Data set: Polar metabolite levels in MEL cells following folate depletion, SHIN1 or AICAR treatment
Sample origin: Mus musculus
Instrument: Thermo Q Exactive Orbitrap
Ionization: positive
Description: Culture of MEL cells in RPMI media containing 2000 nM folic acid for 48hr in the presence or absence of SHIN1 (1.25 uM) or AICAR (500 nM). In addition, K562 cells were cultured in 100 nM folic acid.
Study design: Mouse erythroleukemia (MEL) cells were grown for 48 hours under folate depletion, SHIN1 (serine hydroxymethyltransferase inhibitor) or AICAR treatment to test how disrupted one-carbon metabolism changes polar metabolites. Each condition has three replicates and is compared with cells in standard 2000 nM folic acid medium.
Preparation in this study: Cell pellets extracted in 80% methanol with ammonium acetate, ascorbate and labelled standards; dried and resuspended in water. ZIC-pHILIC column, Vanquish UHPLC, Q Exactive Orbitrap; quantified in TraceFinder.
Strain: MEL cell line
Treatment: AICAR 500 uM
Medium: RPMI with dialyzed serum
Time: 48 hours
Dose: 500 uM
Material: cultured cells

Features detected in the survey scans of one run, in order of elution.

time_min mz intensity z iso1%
4.13 95.060 2.4e6 - -
4.13 229.082 1.9e6 - -
4.13 114.092 1.1e6 - -
4.13 127.087 1.1e6 - -
4.13 382.115 8.7e5 - -
4.13 190.071 7.9e5 - -
4.13 394.115 5.7e5 - -
4.13 354.121 5.6e5 - -
4.13 366.121 5.6e5 - -
4.13 409.114 4.9e5 - -
4.13 279.135 4.5e5 - -
4.13 272.124 4.3e5 - -
4.13 139.087 3.6e5 - -
4.13 88.039 3.4e5 - -
4.13 303.119 3.0e5 - -
4.13 132.077 2.8e5 - -
4.13 300.119 2.7e5 - -
4.13 229.097 2.6e5 - -
4.13 132.102 2.6e5 - -
4.15 180.094 2.0e6 - -
4.15 367.152 1.6e6 1 12
4.15 203.103 1.4e6 - -
4.15 348.093 1.1e6 - -
4.15 283.064 7.9e5 - -
4.15 172.061 6.9e5 - -
4.15 180.071 5.1e5 - -
4.15 272.076 3.6e5 - -
4.15 177.088 2.9e5 - -
4.15 179.093 2.7e5 - -
4.18 185.100 2.4e6 - -
4.18 95.024 9.4e5 - -
4.18 274.091 4.3e5 - -
4.18 366.156 3.7e5 - -
4.18 169.097 3.0e5 - -
4.18 205.087 3.0e5 - -
4.18 391.175 2.8e5 - -
4.20 81.045 2.2e6 - -
4.20 180.095 2.1e6 - -
4.20 87.052 1.3e6 - -
4.20 234.061 1.1e6 - -
4.20 250.075 5.5e5 - -
4.20 199.181 3.0e5 - -
4.20 222.061 2.6e5 - -
4.23 180.079 2.4e6 - -
4.23 216.098 1.3e6 - -
4.23 149.045 1.1e6 - -
4.23 472.110 1.0e6 - -
4.23 198.098 7.4e5 - -
4.23 258.109 5.4e5 1 23
4.23 471.113 4.0e5 - -
4.23 390.118 3.5e5 - -
4.23 148.982 2.8e5 - -
4.23 772.585 2.8e5 - -
4.23 556.186 2.8e5 - -
4.25 386.147 2.2e6 - -
4.25 226.119 9.7e5 - -
4.25 548.201 7.9e5 - -
4.25 490.121 6.9e5 1 14
4.25 180.022 6.6e5 - -
4.25 340.135 5.8e5 - -
4.25 385.151 5.1e5 - -
4.25 224.094 4.7e5 - -
4.27 367.140 1.2e6 - -
4.27 72.044 6.3e5 - -
4.27 276.072 5.4e5 1 5
4.27 180.101 5.1e5 - -
4.27 391.102 5.0e5 1 9
4.27 345.147 3.3e5 - -
4.27 328.124 3.0e5 - -
4.27 369.121 2.6e5 - -
4.27 265.120 2.6e5 - -
4.30 307.027 6.1e5 - -
4.30 489.124 3.3e5 - -
4.30 285.045 2.7e5 - -
4.30 387.150 2.6e5 1 15
4.32 181.071 2.1e6 - -
4.32 257.077 1.9e6 - -
4.32 287.088 8.3e5 - -
4.32 143.089 6.8e5 - -
4.32 180.073 4.6e5 - -
4.32 242.066 4.0e5 - -
4.32 340.105 3.8e5 - -
4.32 433.077 2.9e5 - -
4.32 332.134 2.6e5 - -
4.32 267.034 2.6e5 - -
4.34 181.084 1.2e6 - -
4.34 314.092 7.2e5 - -
4.37 331.131 1.9e6 - -
4.37 428.121 5.9e5 1 25
4.37 146.165 5.9e5 - -
4.37 279.135 4.7e5 - -
4.37 117.063 3.0e5 - -
4.37 147.077 2.6e5 - -
4.37 438.105 2.5e5 - -
4.37 330.135 4.5e5 - -
4.39 107.061 1.6e6 - -
4.39 330.147 4.6e5 - -
4.39 532.188 3.5e5 1 29
4.39 84.044 3.4e5 - -
4.39 221.085 3.3e5 - -
4.39 405.132 3.3e5 1 9
4.39 236.113 3.1e5 - -
4.39 154.045 2.9e5 - -
4.42 144.079 2.1e6 - -
4.42 112.040 1.1e6 - -
4.42 375.090 9.9e5 1 13
4.42 371.138 4.7e5 1 20
4.42 217.118 3.8e5 - -
4.42 163.080 3.4e5 - -
4.42 279.059 2.7e5 - -
4.42 298.056 6.5e5 - -
4.44 143.128 4.7e5 - -
4.44 177.051 3.5e5 - -
4.44 180.152 3.3e5 - -
4.46 143.089 1.4e6 - -
4.46 180.096 1.1e6 - -
4.46 180.099 5.3e5 - -
4.46 217.071 4.4e5 - -
4.46 125.035 3.7e5 - -
4.46 404.147 2.9e5 - -
4.46 333.141 2.8e5 - -
4.49 321.056 9.3e5 - -
4.49 215.122 4.0e5 - -
4.49 154.061 3.7e5 - -
4.49 159.040 3.5e5 - -
4.49 143.092 3.2e5 - -
4.49 116.071 2.7e5 - -
4.51 143.088 1.2e6 - -
4.51 291.071 6.7e5 - -
4.51 218.080 5.7e5 - -
4.51 313.053 4.5e5 1 7
4.51 320.060 2.8e5 - -
4.53 169.061 1.5e6 - -
4.53 236.077 5.5e5 - -
4.53 112.087 4.9e5 - -
4.53 243.079 4.3e5 - -
4.53 290.124 3.9e5 - -
4.53 293.098 3.1e5 - -
4.53 787.667 3.0e5 - -
4.53 133.077 2.7e5 - -
4.53 184.061 2.6e5 - -
4.56 139.050 1.1e6 - -
4.56 239.064 1.0e6 - -
4.56 373.105 7.0e5 - -
4.56 121.040 6.5e5 - -
4.56 263.084 5.9e5 - -
4.56 184.108 5.3e5 - -
4.56 181.061 5.0e5 - -
4.56 446.091 4.7e5 - -
4.56 253.082 3.7e5 - -
4.56 142.111 3.7e5 - -
4.56 117.082 3.5e5 - -
4.56 288.072 3.4e5 - -
4.56 206.078 3.0e5 - -
4.56 194.118 2.6e5 - -
4.58 296.098 7.9e5 1 16
4.58 189.051 5.7e5 - -
4.58 293.135 5.2e5 - -
4.58 168.049 2.8e5 - -
4.58 773.624 2.5e5 - -
4.60 394.098 5.1e5 - -
4.60 192.070 3.4e5 - -
4.60 270.060 2.7e5 - -
4.60 166.071 2.5e5 - -
4.63 267.009 1.6e6 - -
4.63 186.076 1.4e6 - -
4.63 208.082 1.3e6 - -
4.63 218.139 1.1e6 - -
4.63 273.072 8.4e5 1 17
4.63 300.069 6.5e5 - -
4.63 134.027 5.4e5 - -
4.63 212.056 5.0e5 - -
4.63 361.075 5.0e5 - -
4.63 329.098 4.5e5 - -
4.63 320.189 4.1e5 - -
4.63 162.998 4.0e5 - -
4.63 359.089 3.8e5 - -
4.63 371.059 3.7e5 - -
4.63 175.072 3.3e5 - -
4.63 358.076 3.2e5 - -
4.63 146.118 2.9e5 - -
4.63 180.066 2.9e5 - -
4.63 356.119 4.9e5 - -
4.65 447.106 2.2e6 1 19
4.65 114.066 8.6e5 - -
4.65 235.093 8.3e5 - -
4.65 441.136 6.1e5 1 8
4.65 180.096 5.0e5 - -
4.65 156.077 3.3e5 - -
4.65 292.103 3.0e5 - -
4.65 271.056 2.9e5 - -
4.65 315.052 2.6e5 - -
4.66 409.114 8.3e5 - -
4.66 406.098 3.6e5 - -
4.66 322.094 3.3e5 - -
4.68 239.139 2.2e6 - -
4.68 491.025 1.6e6 1 18
4.68 370.098 1.4e6 - -
4.68 306.082 1.1e6 1 17
4.68 115.039 1.1e6 - -
